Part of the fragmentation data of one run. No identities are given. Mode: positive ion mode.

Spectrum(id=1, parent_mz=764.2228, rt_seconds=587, mz=[102.128, 184.073, 185.090, 313.284, 465.347, 465.377, 491.414, 492.429, 493.432, 519.434, 519.461, 521.455, 547.470, 549.492, 579.536, 623.509, 663.453, 729.697], rel_int=[20, 15, 5, 5, 7, 7, 12, 5, 100, 17, 6, 68, 40, 8, 71, 7, 5, 6])

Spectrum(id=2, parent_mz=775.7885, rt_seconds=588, mz=[493.427, 519.440, 521.455, 547.474, 549.490, 575.504, 721.747, 739.767, 757.662, 757.784, 775.790], rel_int=[14, 18, 100, 39, 22, 16, 3, 17, 5, 22, 23])

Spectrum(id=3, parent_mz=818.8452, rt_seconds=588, mz=[219.211, 237.220, 311.258, 519.441, 545.734, 547.470, 548.467, 548.822, 549.018, 549.180, 549.357, 549.552, 575.503, 801.697, 816.119], rel_int=[4, 10, 10, 15, 6, 100, 31, 13, 3, 42, 10, 9, 18, 30, 5])

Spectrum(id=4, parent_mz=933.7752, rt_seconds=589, mz=[133.095, 519.455, 520.459, 547.475, 548.458, 548.486, 575.506, 604.561, 661.572, 662.590, 705.650, 846.706, 873.653, 874.621, 874.686], rel_int=[3, 3, 7, 7, 5, 21, 5, 6, 6, 6, 5, 4, 100, 16, 15])

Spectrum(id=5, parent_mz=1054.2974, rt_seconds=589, mz=[147.065, 207.032, 221.084, 266.999, 281.052, 295.102, 341.019, 355.071, 369.122, 400.985, 415.037, 429.089, 489.057, 503.107, 577.125, 1037.266, 1050.931, 1054.299], rel_int=[1, 1, 6, 1, 10, 2, 4, 20, 1, 1, 3, 12, 1, 10, 3, 4, 1, 100])

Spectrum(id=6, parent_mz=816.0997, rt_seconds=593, mz=[184.076, 517.417, 519.449, 543.443, 545.431, 545.454, 547.462, 549.473, 573.487, 575.503, 577.519, 762.749, 779.814, 780.763, 797.834, 798.759, 798.785, 799.693], rel_int=[18, 25, 32, 16, 10, 62, 32, 9, 65, 100, 23, 85, 23, 77, 16, 17, 37, 10])

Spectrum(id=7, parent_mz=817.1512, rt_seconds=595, mz=[184.075, 311.253, 517.419, 519.443, 521.465, 543.438, 545.456, 546.467, 547.473, 549.495, 573.485, 574.488, 575.505, 576.507, 577.512, 781.774, 798.786, 801.702], rel_int=[8, 6, 9, 34, 5, 9, 43, 15, 59, 9, 45, 15, 100, 16, 7, 12, 8, 6])

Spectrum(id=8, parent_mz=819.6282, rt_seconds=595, mz=[237.221, 311.258, 312.262, 339.289, 340.293, 519.440, 520.443, 521.455, 522.459, 545.456, 546.459, 547.470, 548.473, 550.495, 574.491, 575.501, 576.504, 802.700], rel_int=[6, 12, 8, 10, 7, 42, 53, 13, 22, 16, 29, 80, 100, 9, 10, 77, 98, 24])

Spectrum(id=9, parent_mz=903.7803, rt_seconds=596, mz=[88.113, 102.128, 103.087, 103.131, 604.531], rel_int=[4, 100, 4, 13, 5])

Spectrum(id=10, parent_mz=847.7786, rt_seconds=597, mz=[546.459, 547.466, 548.473, 549.480, 550.485, 551.493, 552.499, 572.477, 573.485, 574.491, 575.495, 576.499, 577.511, 578.515, 602.522, 603.526, 604.530, 830.725], rel_int=[12, 29, 44, 55, 52, 14, 8, 8, 30, 72, 100, 93, 10, 11, 16, 29, 33, 47])

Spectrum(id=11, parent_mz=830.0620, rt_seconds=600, mz=[573.471, 574.491, 575.499, 775.806, 793.817, 794.823, 811.690, 811.824, 812.826], rel_int=[4, 3, 5, 12, 94, 4, 3, 100, 18])

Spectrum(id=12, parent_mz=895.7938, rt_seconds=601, mz=[285.221, 311.244, 312.247, 549.487, 550.491, 573.486, 574.489, 575.502, 576.505, 595.469, 596.474, 598.488, 621.489, 622.491, 623.501, 624.507, 878.732, 892.894], rel_int=[6, 15, 8, 66, 100, 9, 16, 47, 81, 10, 20, 8, 17, 38, 25, 50, 52, 6])

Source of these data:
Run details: run type: pooled QC; method: QTOF positive mode
Data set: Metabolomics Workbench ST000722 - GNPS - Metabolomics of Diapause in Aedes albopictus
